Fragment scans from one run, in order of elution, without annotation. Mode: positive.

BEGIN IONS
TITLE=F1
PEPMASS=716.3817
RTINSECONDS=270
110.0700 418
115.0878 239
120.0807 463
129.1007 681
159.0890 276
173.1278 258
183.1138 228
185.0926 260
186.1280 267
187.1030 407
200.1377 314
201.1206 657
213.0836 334
231.0608 362
231.1682 282
249.1224 243
256.1290 319
256.1629 282
259.1002 276
300.1547 286
316.1461 474
332.1367 470
344.1435 999
345.1437 349
371.1924 252
373.1324 409
373.2390 278
415.1811 930
458.2211 433
486.2186 902
487.2192 741
488.2250 284
515.2748 295
528.2619 248
599.3019 286
709.6985 230
END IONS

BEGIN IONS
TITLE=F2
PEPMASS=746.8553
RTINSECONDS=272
110.0701 342
115.0890 193
126.0522 163
129.0997 546
136.0747 207
147.0737 166
152.0541 163
157.1330 161
159.0836 177
169.0934 236
175.1149 176
185.0498 211
197.1227 166
199.1080 168
201.1220 999
213.0835 342
215.1046 163
215.1360 187
226.1525 185
229.1157 662
244.1254 166
256.1632 166
284.1853 173
300.1527 516
315.1827 193
317.1311 177
332.1416 192
371.1870 428
397.2202 212
426.2013 230
456.2749 184
484.2716 168
579.2393 182
613.2771 163
614.2937 203
696.2727 211
END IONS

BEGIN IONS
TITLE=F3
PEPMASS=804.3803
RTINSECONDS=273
185.0561 192
185.1293 177
185.1639 108
203.0664 139
211.1450 138
229.1166 117
231.0607 455
250.1217 328
256.1669 299
300.1515 145
302.1003 119
316.1504 386
326.1353 115
328.1513 111
344.1485 999
345.1523 166
355.2371 169
373.1367 374
397.1694 151
399.1826 96
412.2040 99
415.1836 811
416.1858 226
438.1865 204
458.2252 248
468.2072 143
486.2221 987
487.2234 195
488.2256 106
571.3177 174
582.2419 219
599.3057 603
600.3090 170
696.2825 164
698.3782 128
699.3831 101
END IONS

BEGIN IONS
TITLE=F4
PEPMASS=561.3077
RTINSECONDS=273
102.0569 86
110.0703 330
120.0805 163
129.1033 315
130.0641 94
132.0795 84
146.0590 237
156.0764 96
159.0911 317
166.0620 188
170.0605 87
187.1082 103
188.0719 999
189.0759 111
199.1077 115
201.1239 241
205.0976 230
206.0977 94
209.1400 165
213.0880 219
215.1353 88
217.0824 156
220.1080 233
221.1101 88
226.1565 116
229.1152 102
237.1359 738
238.1408 107
240.1354 115
245.0791 95
251.1506 107
253.1312 102
350.2213 176
351.2260 90
380.1918 107
451.2707 117
END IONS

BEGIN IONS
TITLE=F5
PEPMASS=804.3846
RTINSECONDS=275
129.1030 208
143.0818 188
147.1153 154
185.1300 172
185.1665 123
201.1283 140
203.0678 235
213.1593 135
229.1183 201
231.0620 551
250.1222 234
256.1669 185
258.1103 186
284.2048 125
316.1516 310
328.1511 123
344.1492 999
345.1514 235
355.2376 225
373.1393 266
374.1372 190
415.1874 866
416.1866 284
438.1863 344
458.2291 283
459.2320 140
486.2242 935
487.2273 237
525.2179 206
571.3165 168
582.2451 152
585.2869 135
599.3113 514
696.2872 228
697.2872 140
698.3849 169
END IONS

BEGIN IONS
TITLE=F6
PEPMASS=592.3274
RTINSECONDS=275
110.0711 185
120.0813 257
127.0899 219
129.1022 999
136.0772 257
137.0689 257
141.1026 174
157.1304 202
159.0987 197
169.0974 195
171.0779 270
186.1254 271
187.0705 189
189.0872 283
196.1454 170
197.0906 292
197.1297 301
201.1271 205
212.1066 196
213.0875 187
215.1038 356
215.1413 310
217.0835 710
218.0879 205
226.1554 227
229.1166 211
230.1492 385
244.1364 239
245.0786 339
283.1784 189
312.1229 225
328.1135 221
328.1906 234
330.1276 211
366.1920 222
507.3194 180
END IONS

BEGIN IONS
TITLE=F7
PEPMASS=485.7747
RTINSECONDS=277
102.0546 161
110.0693 167
120.0791 272
129.1010 999
141.1010 183
142.0871 159
143.1158 176
156.0739 178
159.0900 180
169.1322 450
171.1097 228
173.0751 189
175.1172 312
183.1143 326
187.1054 531
195.1091 161
197.1260 233
198.1186 173
201.1216 219
213.0852 297
216.1331 240
217.0812 183
226.1532 176
230.1471 189
231.0939 158
244.1587 198
255.1447 155
262.1541 167
284.1615 337
298.1388 320
304.1575 189
307.1413 164
330.1626 228
413.2006 290
432.2489 155
438.1774 167
END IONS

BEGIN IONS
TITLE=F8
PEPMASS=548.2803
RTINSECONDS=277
110.0694 337
115.0853 128
120.0793 280
126.0580 130
129.1013 610
130.1046 144
136.0741 271
143.0808 206
143.1160 186
152.0535 188
155.0809 275
159.0804 154
167.0791 135
169.0976 145
173.1246 129
183.1119 129
185.1635 152
186.1181 144
187.1043 266
187.1410 571
199.1110 135
201.1221 511
212.1061 299
213.0829 235
215.1351 162
225.1050 130
226.1561 251
229.1176 130
266.1109 128
283.1298 138
285.1559 124
341.1512 136
356.1938 139
358.1161 542
358.1696 195
376.1273 999
END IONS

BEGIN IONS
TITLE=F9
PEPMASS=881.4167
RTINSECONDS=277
110.0710 190
115.0863 207
129.1018 216
145.0616 130
152.0558 142
157.1311 130
159.0777 150
169.0930 198
173.0901 133
185.1268 142
186.1211 205
187.0696 595
199.1095 207
201.0867 127
201.1269 213
203.0625 125
213.1219 138
226.1164 159
235.0888 150
247.0747 144
252.1349 143
258.1066 999
259.1088 184
283.1737 446
328.1885 172
332.1327 261
346.1412 194
371.1896 433
372.1919 144
585.2851 256
586.2815 141
603.2402 149
702.3068 150
716.3259 324
815.3949 298
816.3887 160
END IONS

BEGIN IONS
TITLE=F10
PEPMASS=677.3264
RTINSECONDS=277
102.0563 289
110.0695 596
120.0781 724
129.1011 999
132.0777 316
141.0980 305
152.0545 506
171.1120 338
173.1269 417
181.0622 297
186.0858 286
186.1239 599
187.1073 411
201.0901 329
201.1221 950
211.1394 310
213.0831 441
214.0893 349
226.1527 291
229.1166 452
242.1116 351
242.1388 411
251.1502 392
259.1441 308
262.1369 389
315.1693 308
332.1416 351
427.1724 294
456.7495 368
466.2368 376
485.2442 313
503.2552 757
514.2630 286
582.3247 300
611.3017 349
669.2615 349
END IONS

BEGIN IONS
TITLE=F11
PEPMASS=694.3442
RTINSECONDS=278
102.0533 412
110.0685 377
120.0781 381
129.0985 999
136.0725 880
155.0784 843
166.0808 314
169.0935 290
172.1041 375
173.1273 355
183.1454 301
189.0829 310
198.1176 280
199.1061 323
201.1190 978
201.1509 280
207.1443 297
212.0980 269
213.0841 442
215.0993 429
217.0750 358
226.1491 602
227.0993 292
254.1415 655
255.1377 271
283.1679 436
298.1742 288
325.1755 381
332.1382 336
385.1562 399
430.2357 600
458.2320 412
490.2504 505
529.2567 386
691.3392 336
694.3426 353
END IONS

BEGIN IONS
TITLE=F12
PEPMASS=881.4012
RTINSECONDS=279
129.0996 999
136.0698 611
147.0730 294
155.0762 289
157.0563 276
159.0752 263
159.0904 286
172.0694 281
173.1237 307
175.1153 317
183.1441 325
185.1555 250
187.0681 513
211.1396 424
212.0942 284
213.0851 307
217.0766 502
226.1462 297
227.0960 479
232.1054 255
233.0827 268
245.0733 270
258.1024 770
266.1604 255
280.1549 299
314.1284 341
328.1823 315
332.1339 666
356.1227 273
422.1455 268
456.1934 281
461.2032 250
474.2073 260
629.3191 265
714.8157 304
823.1824 276
END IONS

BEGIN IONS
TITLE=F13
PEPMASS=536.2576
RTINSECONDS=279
104.0472 189
120.0744 652
129.0960 193
130.0580 101
130.0795 66
132.0747 176
147.1045 118
158.0867 87
171.1046 115
181.0887 186
199.0981 183
201.1125 101
203.1052 65
206.0895 559
207.0985 111
230.1382 124
233.1538 159
245.1173 68
248.1485 357
249.1494 73
251.1091 999
252.1126 150
253.1045 101
261.1462 86
264.1212 66
279.1026 198
280.1084 58
282.1313 226
330.1656 104
331.1752 64
348.1747 65
349.1917 179
359.1744 84
428.2305 109
446.2395 568
447.2422 141
END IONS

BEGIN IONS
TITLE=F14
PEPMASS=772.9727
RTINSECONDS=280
120.0732 646
129.0966 999
136.0686 522
143.1078 331
147.0665 311
155.0746 366
157.1279 655
171.1419 829
185.0471 559
185.1172 483
187.0986 620
187.1370 296
201.1143 766
203.0583 570
211.1330 398
213.0785 516
213.1484 287
215.0934 296
226.1085 279
229.1070 387
231.0484 810
235.1030 290
256.1520 416
258.0953 350
298.1251 285
302.0860 313
308.1604 287
314.1465 344
344.1299 851
372.1728 313
373.1172 270
415.1619 638
426.1743 344
468.2230 281
486.1988 629
649.2933 316
END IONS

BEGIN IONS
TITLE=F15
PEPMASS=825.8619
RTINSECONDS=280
110.0675 314
120.0758 376
129.0967 605
130.0994 312
155.0712 344
156.0691 215
185.1171 339
186.1214 268
187.0637 252
187.0968 449
201.0741 220
201.1152 284
209.0832 236
213.0796 332
217.0762 305
226.1452 227
235.0940 243
240.1191 227
243.0982 243
244.1166 254
259.0792 999
261.1074 218
280.1212 236
284.1444 245
301.1313 307
314.1093 341
332.1268 829
345.1236 229
353.2003 268
431.1387 234
480.2328 259
540.2762 245
585.2407 291
623.2698 257
628.7949 305
825.8671 286
END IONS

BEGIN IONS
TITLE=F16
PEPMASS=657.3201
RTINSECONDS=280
102.0482 265
110.0655 557
120.0760 236
127.0773 234
129.0967 910
136.0695 383
155.0729 328
159.0835 593
160.0900 337
167.1132 248
169.1245 323
185.0819 368
186.1138 234
187.0976 613
195.0681 308
200.1285 421
201.1129 999
212.0853 287
213.0767 600
215.0935 468
226.1427 397
227.0924 221
228.1231 308
229.1134 245
233.1554 225
244.1196 243
260.1865 221
270.0955 283
272.1412 285
279.1251 308
308.1800 218
312.1415 330
412.2401 341
427.1699 252
529.2169 252
655.2802 254
END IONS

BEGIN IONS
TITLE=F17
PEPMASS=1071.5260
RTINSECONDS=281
104.0483 80
145.9824 71
199.0998 139
204.0777 118
205.0877 88
213.0779 108
215.0877 77
245.1175 90
248.1564 110
251.1234 78
268.1205 71
279.1069 112
330.1686 70
332.1317 123
348.1386 80
349.1951 77
354.1188 77
392.1821 95
393.1917 70
412.0843 94
428.2415 138
430.1436 74
446.2485 541
447.2533 272
461.2196 163
479.2230 80
499.2349 77
550.2931 89
593.3145 80
608.2642 77
610.2722 79
775.2677 102
940.6853 71
995.4966 95
1068.8188 73
1071.5217 999
END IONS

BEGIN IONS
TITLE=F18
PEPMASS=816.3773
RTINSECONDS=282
102.0512 233
110.0665 223
120.0814 158
129.0990 400
130.0436 175
139.0832 174
155.0791 270
157.1283 156
169.0938 219
172.0542 262
201.1165 318
202.1196 163
217.0726 210
226.1118 204
226.1492 158
243.1016 260
259.0836 706
274.0936 162
274.1700 200
280.1534 203
301.0966 535
302.1004 264
314.1183 171
371.1479 189
397.1924 185
402.1481 193
430.1334 999
431.1348 321
543.2154 674
544.2170 289
544.3068 163
614.2525 474
615.2442 267
687.2859 162
721.8260 162
763.5070 162
END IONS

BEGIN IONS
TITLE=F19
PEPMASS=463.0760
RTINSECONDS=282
110.0677 22
119.1107 13
120.0759 21
129.0952 37
156.0179 34
158.0149 18
159.0869 27
160.0963 14
167.0800 14
168.9945 13
169.0938 13
170.0553 13
181.0129 14
182.9785 14
213.0750 16
224.0859 22
226.1488 17
251.1175 13
259.0550 32
276.0982 13
286.7789 21
287.0495 999
288.0529 161
289.0037 15
289.0466 283
290.0490 49
346.1423 15
355.2029 13
373.1516 15
377.7118 15
386.1494 15
387.1618 14
404.8866 13
437.2211 15
439.7489 14
463.0726 24
END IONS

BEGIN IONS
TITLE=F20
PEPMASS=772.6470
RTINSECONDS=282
110.0672 999
116.0658 215
120.0773 355
127.0868 230
129.0974 821
136.0707 353
155.0748 217
156.0960 240
159.0821 353
169.1275 291
171.1074 260
183.1066 209
185.1204 285
187.1027 238
199.1001 215
199.1729 297
201.1169 562
208.1027 217
213.0817 271
214.1116 269
226.1478 357
229.1082 304
230.1168 246
243.1240 271
251.1387 213
256.1171 275
270.1031 213
310.2020 207
312.1415 418
313.1450 209
314.1225 306
342.1698 250
344.1353 421
350.2075 217
441.1889 215
693.3376 271
END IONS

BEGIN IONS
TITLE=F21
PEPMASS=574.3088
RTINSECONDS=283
110.0695 553
129.1010 768
130.0631 318
132.0797 146
134.0447 240
141.0996 234
159.0909 942
160.0936 232
166.0597 470
170.0591 161
183.1481 145
185.0906 138
186.1219 295
187.1101 147
199.1055 158
201.1230 258
209.1384 366
213.0848 227
214.1143 179
215.1012 148
220.1072 338
223.1517 214
226.1524 186
227.1013 269
233.1111 138
237.1324 999
238.1327 191
240.1304 160
244.1091 153
350.2158 301
352.1968 139
355.1722 127
356.1408 181
380.1951 135
399.2336 150
451.2658 303
END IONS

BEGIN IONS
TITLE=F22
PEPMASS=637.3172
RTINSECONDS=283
120.0801 444
129.1001 999
132.0834 224
136.0738 316
143.1149 242
159.0896 280
167.1164 262
171.0739 426
185.0901 272
187.0693 316
187.1064 256
191.1177 238
195.1129 258
199.1066 250
200.1384 254
201.1227 905
213.0871 324
219.0775 228
221.0905 230
226.1565 218
227.1030 224
229.1168 322
230.1105 346
233.1633 286
247.0725 296
284.1259 218
299.1769 226
304.0950 426
332.1388 278
336.1974 250
344.1463 312
395.2039 218
396.2583 224
454.2677 212
528.2678 252
628.8121 212
END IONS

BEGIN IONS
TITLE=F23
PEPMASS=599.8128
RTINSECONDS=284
102.0502 163
110.0682 361
120.0780 151
129.0986 907
130.0595 193
136.0728 245
155.0789 280
156.0967 146
157.1026 146
159.0860 235
169.0930 152
169.1287 999
173.1232 202
183.1422 177
197.1239 158
199.1023 259
201.1179 456
213.0785 382
215.1343 151
216.1287 367
226.1493 137
227.0929 157
229.1141 229
229.1475 560
230.1462 157
237.1246 203
242.1059 146
283.1713 153
286.1643 241
299.1349 265
300.1338 153
312.1477 521
373.1969 200
425.2274 217
525.2626 181
599.8141 166
END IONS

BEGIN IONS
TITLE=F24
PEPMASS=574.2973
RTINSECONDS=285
102.0512 276
110.0698 320
115.0863 296
120.0762 381
129.0987 999
130.0594 221
136.0707 295
141.0967 261
159.0860 726
166.0573 642
169.1315 298
183.1045 218
185.0866 228
186.1195 480
187.1009 408
201.1180 631
220.1001 306
223.1503 341
226.1492 380
227.0916 270
235.1096 209
237.1280 599
238.1254 284
240.1237 305
249.0908 271
251.1420 284
253.0869 271
258.1393 313
267.0996 587
267.1786 206
338.1758 238
437.2029 336
451.2533 209
480.2494 229
497.2774 313
550.2896 276
END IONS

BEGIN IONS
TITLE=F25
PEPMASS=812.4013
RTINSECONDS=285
110.0685 779
115.0838 276
120.0763 612
129.0980 999
130.0922 321
167.0787 286
171.1070 488
173.1222 313
185.1239 339
195.0694 363
199.1034 281
201.0775 344
201.1164 413
207.1091 387
210.1266 347
213.0787 284
214.1090 284
216.0918 379
217.0712 347
226.1113 482
226.1492 307
233.1609 437
258.1025 363
298.1630 297
318.1572 729
319.1691 318
330.1795 294
344.1393 469
346.1628 307
348.1837 313
373.2148 281
415.1940 323
429.2226 286
599.3000 390
628.2786 281
725.3759 323
END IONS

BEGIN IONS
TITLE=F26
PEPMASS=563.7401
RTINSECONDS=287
110.0656 237
120.0734 147
121.0796 75
129.0964 248
136.0686 406
137.0729 85
141.0935 80
155.1087 101
159.0699 113
166.0530 76
167.0790 145
174.0821 77
176.1020 80
187.0968 95
192.0909 145
193.0868 81
201.1152 96
207.1162 155
219.1029 91
226.1451 98
235.1080 530
236.1066 90
237.1118 999
238.1138 210
251.1400 82
257.1302 186
265.1044 225
283.1290 98
284.1079 76
285.1182 155
382.1336 75
382.1666 139
400.1454 133
401.1456 97
423.2103 75
497.1930 161
END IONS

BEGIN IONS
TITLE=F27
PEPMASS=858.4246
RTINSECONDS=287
129.0964 399
136.0685 210
155.0745 259
159.1038 215
167.0764 384
183.1397 231
185.0451 239
185.1193 418
185.1561 204
199.0988 242
203.0556 362
213.1480 307
217.0692 205
229.1431 999
231.0491 297
231.0856 195
255.1292 254
256.1531 361
269.1116 198
300.1466 201
316.1356 318
343.1939 702
344.1288 984
345.1339 300
415.1639 829
432.1817 308
458.2118 483
486.1963 839
487.1973 293
497.2546 242
568.3055 271
599.2758 461
701.2832 205
702.2919 206
827.8235 202
848.3713 274
END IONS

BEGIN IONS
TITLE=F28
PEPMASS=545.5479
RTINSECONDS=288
110.0688 279
129.0997 558
130.0627 158
132.0785 173
141.0985 120
159.0883 999
160.0904 154
164.1144 115
166.0578 422
170.0570 305
186.1203 364
199.1039 123
209.1353 210
214.1149 127
220.1038 390
223.1533 101
227.1002 158
232.1258 133
237.1306 942
238.1341 138
240.1309 102
251.1461 217
267.1767 143
285.1878 156
290.1575 98
343.1833 101
350.2124 327
352.1929 129
355.1728 110
356.1390 131
372.1986 163
380.1859 108
433.2473 97
451.2594 233
471.2666 120
516.3080 178
END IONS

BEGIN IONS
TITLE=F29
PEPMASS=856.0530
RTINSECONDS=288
110.0674 299
120.0787 318
129.0971 347
148.0575 223
175.1177 246
185.1248 342
186.0763 292
199.0665 264
203.0637 281
213.1536 229
231.0549 683
255.1391 266
256.1602 737
298.1329 266
302.0920 277
316.1434 403
329.1460 238
343.2028 480
344.1375 997
344.2042 273
345.1438 238
355.1177 259
359.1149 233
370.1517 356
373.1288 314
397.1648 320
415.1759 949
458.2250 558
486.2154 999
571.3181 257
599.2989 399
600.2969 327
630.2891 249
698.3639 286
701.3192 334
770.3270 225
END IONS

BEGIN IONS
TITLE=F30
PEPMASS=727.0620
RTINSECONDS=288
110.0693 261
129.1002 435
130.0636 88
159.0892 321
164.1154 97
166.0578 506
173.0897 177
173.1228 101
186.1198 260
198.0736 102
201.1208 112
209.1357 234
214.1125 98
220.1050 256
227.0973 158
232.1231 80
237.1304 999
238.1309 116
240.1268 89
251.1479 143
285.1874 90
286.1695 103
350.2122 311
351.2129 114
372.1972 165
451.2587 142
452.2602 78
459.2863 93
471.2694 92
511.2610 77
516.3041 89
517.3141 82
529.2711 81
537.7767 77
546.7766 87
702.3825 138
END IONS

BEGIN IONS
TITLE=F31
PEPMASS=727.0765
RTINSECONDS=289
110.0712 385
120.0812 113
129.1018 570
136.0753 129
141.1028 95
155.0820 139
159.0919 215
166.0615 283
169.0986 109
169.1323 113
173.0912 114
186.1238 220
193.1437 94
198.0764 103
199.1096 182
201.1226 126
209.1389 184
213.0893 160
214.1182 135
220.1098 201
227.1014 195
232.1283 149
237.1354 999
238.1368 135
240.1370 105
251.1517 112
258.1443 98
331.1949 112
350.2199 240
351.2206 196
356.1443 108
433.2592 105
451.2709 151
452.2701 129
516.3120 166
702.4041 157
END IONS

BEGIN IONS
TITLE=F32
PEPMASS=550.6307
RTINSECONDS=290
104.0550 112
110.0703 194
120.0804 267
120.0990 107
129.1022 490
130.0638 160
133.0603 113
147.1140 103
159.0930 119
167.0797 122
169.0965 234
173.1287 358
175.0865 100
178.1383 100
185.0901 124
186.1273 168
193.0997 91
201.1253 144
211.1454 98
213.0884 208
217.0941 96
229.1589 144
235.1326 126
239.1130 95
243.1364 108
267.1126 100
284.1238 100
314.1320 162
332.1425 166
346.1386 122
358.1216 709
359.1230 155
360.1593 91
376.1315 999
377.1387 174
393.1859 111
END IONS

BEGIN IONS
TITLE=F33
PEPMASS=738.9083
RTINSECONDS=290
110.0714 326
120.0798 418
129.1023 999
136.0770 379
141.1010 199
157.1327 202
159.0920 337
167.0804 348
169.0968 211
171.1134 199
183.1107 235
187.1102 310
187.1419 253
199.1417 226
201.1237 751
205.1033 253
212.1355 235
217.0869 235
226.1554 330
227.0642 266
229.1207 447
229.1615 215
230.0790 330
230.1115 202
231.0957 270
232.1217 228
235.1145 215
240.1404 241
242.1469 244
272.1648 242
299.1768 222
327.1392 204
332.1432 315
344.1455 222
441.2005 228
454.2092 219
END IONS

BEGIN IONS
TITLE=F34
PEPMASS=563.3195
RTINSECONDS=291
110.0690 310
120.0786 464
127.0833 172
129.1009 999
136.0745 498
141.1045 208
142.0881 220
159.0730 178
166.0605 195
167.0827 225
167.1159 202
169.1299 242
183.1439 210
185.1306 206
186.0847 176
195.1181 195
201.0874 290
201.1234 185
208.1060 210
215.1367 178
226.1138 335
226.1542 322
227.1689 187
229.1155 202
232.1496 178
240.1310 333
242.1871 208
244.1228 176
285.1355 191
301.1630 218
315.1508 212
332.1393 174
357.1919 180
409.2070 187
500.2826 187
544.2148 191
END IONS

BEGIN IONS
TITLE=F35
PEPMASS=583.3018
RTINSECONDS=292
110.0722 246
120.0792 358
127.0497 299
129.1004 999
130.0509 249
136.0777 397
153.0687 242
155.0821 385
155.1170 235
156.0980 301
167.0838 399
171.0760 237
172.0737 260
173.1308 260
181.0597 367
183.1126 322
183.1461 331
185.0931 301
187.1085 276
198.1236 276
201.1223 839
212.0968 242
213.0850 319
215.1389 363
217.0789 347
219.0834 278
226.1526 299
227.0949 244
242.1462 260
244.1655 370
245.0782 253
259.1025 324
331.2078 290
345.1900 242
373.1615 395
443.1678 269
END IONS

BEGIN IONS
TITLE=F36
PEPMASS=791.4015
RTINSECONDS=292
110.0687 364
120.0786 203
129.0985 724
136.0724 189
159.0869 327
160.0888 173
166.0549 558
173.0896 166
173.1276 182
186.1192 237
201.1183 183
207.1070 178
209.1342 359
212.0945 162
213.0821 248
214.1203 249
217.0718 241
217.1324 202
220.1020 478
227.0969 198
237.1282 999
238.1304 186
245.0717 182
251.1425 213
286.1650 187
350.2097 342
351.2112 164
356.1318 191
416.2471 183
470.3008 152
585.3112 160
602.3080 340
610.3080 157
659.3331 834
660.3361 292
758.4013 396
END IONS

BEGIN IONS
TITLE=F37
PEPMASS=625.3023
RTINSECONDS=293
129.0983 38
131.0784 22
155.0755 13
159.0721 30
159.0879 30
173.0854 21
183.1063 16
186.1183 21
187.1019 19
201.1185 17
213.0809 15
226.1494 13
229.1116 13
269.9286 19
287.9381 13
289.9345 13
331.9441 21
333.9383 15
341.1723 15
351.9513 23
353.9453 13
372.1922 13
393.9619 37
413.9664 20
415.9625 25
455.9754 31
457.9702 13
475.9839 33
477.9780 55
478.9781 27
539.9943 180
540.9991 31
558.0019 40
559.0093 21
622.0157 999
623.0186 286
END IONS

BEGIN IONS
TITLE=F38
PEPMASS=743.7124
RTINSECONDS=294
110.0690 441
120.0770 356
129.0982 999
130.0451 272
131.0779 317
136.0717 364
155.0781 279
157.0925 294
158.0829 247
159.0765 422
171.0696 344
171.1113 279
173.0878 381
173.1213 252
183.1453 270
186.1186 430
187.1035 366
195.1078 245
199.1035 369
200.1316 340
201.1161 454
213.0807 441
226.1506 294
227.0963 298
240.1275 356
245.0723 254
254.1413 364
258.1371 323
313.1400 311
363.1958 250
385.2168 264
412.2067 475
416.2542 262
430.2268 366
431.2238 240
659.3278 790
END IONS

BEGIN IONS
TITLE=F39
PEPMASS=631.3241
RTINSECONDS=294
102.0518 130
110.0675 238
118.0831 90
120.0780 95
129.0983 579
136.0711 104
159.0864 546
166.0564 306
171.1092 88
175.1157 105
183.1080 304
186.1177 195
187.1012 104
199.1046 116
201.1176 156
209.1338 161
214.1138 180
217.0752 97
220.1023 224
226.1483 142
227.0976 184
229.1116 221
237.1278 999
238.1322 96
245.0686 118
251.1429 140
284.1159 89
300.1830 104
350.2103 280
352.1903 193
355.1658 93
356.1339 138
382.1878 111
416.2494 156
451.2536 265
458.1750 89
END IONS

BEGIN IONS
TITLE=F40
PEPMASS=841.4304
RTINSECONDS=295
110.0697 307
129.0987 599
136.0699 441
138.0515 267
166.0592 354
167.0575 241
171.1077 247
186.1198 326
189.0802 417
209.1368 410
211.0972 237
212.0963 307
212.1340 233
213.0847 299
217.0740 483
220.1012 275
226.1164 305
226.1520 407
227.1006 269
229.1073 230
237.1273 999
272.1205 230
301.1112 241
332.1309 226
350.2072 696
352.1854 230
358.1562 233
362.1503 305
372.1963 368
425.1950 281
451.2566 301
457.1945 315
461.2084 271
462.7153 251
696.3534 271
728.8207 257
END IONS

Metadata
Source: Homo sapiens
Instrument: maXis
Preparation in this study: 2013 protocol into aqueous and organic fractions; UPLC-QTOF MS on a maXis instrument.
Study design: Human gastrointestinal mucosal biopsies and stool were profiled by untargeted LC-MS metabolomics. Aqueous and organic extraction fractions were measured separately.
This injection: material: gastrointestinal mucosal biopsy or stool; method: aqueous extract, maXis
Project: Human dataset
Repository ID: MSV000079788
